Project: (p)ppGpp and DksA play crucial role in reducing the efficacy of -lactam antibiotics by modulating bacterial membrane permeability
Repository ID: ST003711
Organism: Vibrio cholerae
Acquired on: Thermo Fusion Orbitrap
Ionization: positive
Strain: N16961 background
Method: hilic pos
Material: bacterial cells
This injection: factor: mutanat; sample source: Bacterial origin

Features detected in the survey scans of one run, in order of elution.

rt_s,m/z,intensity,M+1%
206,200.165,1.7e4,-
206,993.068,1.6e4,-
206,262.034,1.4e4,-
206,305.619,1.3e4,-
206,308.479,1.2e4,-
206,282.083,9.3e3,-
206,267.919,9.1e3,-
206,554.167,8.7e3,-
206,292.067,7.5e3,-
206,561.156,7.2e3,-
206,460.269,7.0e3,-
206,581.133,5.7e3,-
208,651.055,4.9e4,-
208,224.078,4.1e4,-
208,707.016,3.2e4,27
208,650.061,2.5e4,-
208,901.164,2.3e4,47
208,726.984,1.8e4,36
208,635.063,1.5e4,-
208,405.127,9.0e3,-
208,467.168,6.0e3,-
209,329.026,4.2e4,-
209,202.144,3.7e4,-
209,573.109,3.7e4,-
209,284.099,3.6e4,-
209,202.012,2.1e4,-
209,137.065,1.9e4,-
209,881.161,1.9e4,33
209,534.169,1.6e4,-
209,283.067,1.4e4,-
209,139.052,1.3e4,-
209,404.143,9.9e3,-
209,139.046,9.6e3,-
209,384.972,8.5e3,-
209,511.194,8.1e3,-
209,977.094,7.5e3,-
209,75.100,7.2e3,-
209,253.057,7.2e3,-
209,137.138,6.8e3,-
209,552.180,6.1e3,-
209,123.117,5.9e3,-
209,289.237,5.6e3,-
211,102.091,7.1e4,7
211,722.990,6.8e4,22
211,323.039,6.2e4,16
211,158.154,4.8e4,-
211,633.083,3.6e4,28
211,535.153,3.6e4,-
211,367.000,2.0e4,-
211,119.035,1.9e4,-
211,296.210,1.8e4,-
211,485.333,1.4e4,-
211,750.008,1.3e4,-
211,136.952,1.3e4,-
211,310.039,1.1e4,-
211,289.054,1.0e4,-
211,203.086,9.9e3,-
211,492.159,9.9e3,-
211,252.181,9.5e3,-
211,653.053,9.4e3,-
211,268.830,8.7e3,-
211,137.025,8.3e3,-
211,293.028,8.0e3,-
211,276.253,7.7e3,-
211,566.196,7.6e3,-
211,189.123,7.4e3,-
211,523.289,7.1e3,-
211,995.068,6.9e3,-
211,994.071,6.6e3,-
211,136.038,6.5e3,-
211,221.138,5.9e3,-
211,617.197,5.4e3,-
213,651.037,3.7e4,25
213,202.153,3.4e4,-
213,202.946,3.2e4,-
213,202.207,3.2e4,-
213,201.418,3.1e4,-
213,137.066,2.3e4,-
213,202.149,2.1e4,-
213,202.209,2.0e4,-
213,110.035,2.0e4,-
213,843.205,1.6e4,-
213,203.081,1.6e4,-
213,136.620,1.5e4,-
213,652.058,1.3e4,-
213,137.029,1.3e4,-
213,413.217,9.6e3,-
213,116.071,7.4e3,-
213,955.094,6.9e3,-
213,762.943,6.9e3,-
213,710.016,6.8e3,-
213,159.028,6.6e3,-
213,307.099,5.8e3,-
213,301.078,5.3e3,-
213,136.947,5.0e3,-
215,553.164,3.1e4,-
215,175.002,3.0e4,-
215,313.125,2.9e4,-
215,591.120,2.7e4,28
215,346.998,2.0e4,-
215,991.071,1.9e4,29
215,390.162,1.9e4,-
215,590.136,1.8e4,-
215,865.187,1.2e4,69
215,307.112,1.1e4,-
215,306.993,1.0e4,-
215,448.254,9.9e3,-
215,574.113,9.0e3,-
215,367.056,8.6e3,-
215,306.982,8.3e3,-
215,383.977,6.9e3,-
215,744.972,6.3e3,-
215,268.070,6.1e3,-
215,342.177,6.0e3,-
215,522.598,5.3e3,-
216,322.055,3.5e4,-
216,266.088,3.4e4,-
216,325.125,3.4e4,21
216,414.215,1.5e4,-
216,304.044,1.4e4,-
216,312.130,1.3e4,-
216,676.076,1.0e4,-
216,255.072,9.1e3,-
216,903.162,8.0e3,-
216,536.156,7.6e3,-
218,385.342,2.9e4,-
218,137.026,1.8e4,-
218,137.061,1.6e4,-
218,328.138,1.6e4,-
218,137.473,1.4e4,-
218,270.265,8.6e3,-
218,269.129,7.3e3,-
218,299.118,5.1e3,-
220,233.150,3.1e4,-
220,307.108,8.0e3,-
222,800.107,6.8e4,26
222,574.141,1.3e4,-
222,536.185,1.0e4,-
222,874.039,1.0e4,-
222,366.006,5.8e3,-
222,460.270,5.6e3,-
223,442.120,4.3e4,-
223,298.115,3.7e4,-
223,532.026,2.7e4,-
223,605.959,2.3e4,-
223,496.049,1.9e4,-
223,534.023,1.2e4,-
223,480.075,1.2e4,-
223,667.102,1.2e4,-
223,591.982,1.1e4,-
223,516.052,9.7e3,-
223,532.837,7.6e3,-
223,438.935,6.1e3,-
223,423.149,5.8e3,-
223,839.289,5.4e3,-
225,607.956,2.0e4,-
225,589.985,1.7e4,-
225,683.076,1.4e4,-
225,263.100,8.6e3,-
225,685.073,6.4e3,-
225,516.862,5.1e3,-
227,210.062,2.0e4,-
227,336.071,1.7e4,-
227,193.014,1.0e4,-
227,216.159,7.2e3,-
229,258.170,4.7e4,-
229,488.927,3.2e4,-
229,166.072,8.7e3,-
229,438.829,7.1e3,-
229,375.834,7.0e3,-
229,363.044,6.8e3,-
229,509.236,6.7e3,-
229,202.013,6.4e3,-
229,285.974,5.8e3,-
229,451.173,5.5e3,-
230,153.054,6.4e4,-
230,168.052,5.1e4,-
230,325.088,3.5e4,-
230,397.834,2.4e4,-
230,566.044,2.0e4,-
230,415.805,1.8e4,-
230,153.041,1.7e4,-
230,339.875,1.5e4,-
230,181.047,1.5e4,-
230,257.943,1.4e4,-
230,545.699,1.3e4,-
230,263.945,1.2e4,-
230,247.971,1.1e4,-
230,622.816,9.4e3,-
230,135.030,8.4e3,-
230,568.041,7.7e3,-
230,152.034,7.6e3,-
230,515.946,6.6e3,-
230,552.067,6.5e3,-
230,377.831,6.4e3,-
230,379.863,5.4e3,-
230,714.720,5.1e3,-
232,210.110,5.0e4,9
232,191.010,4.1e4,-
232,413.808,3.5e4,-
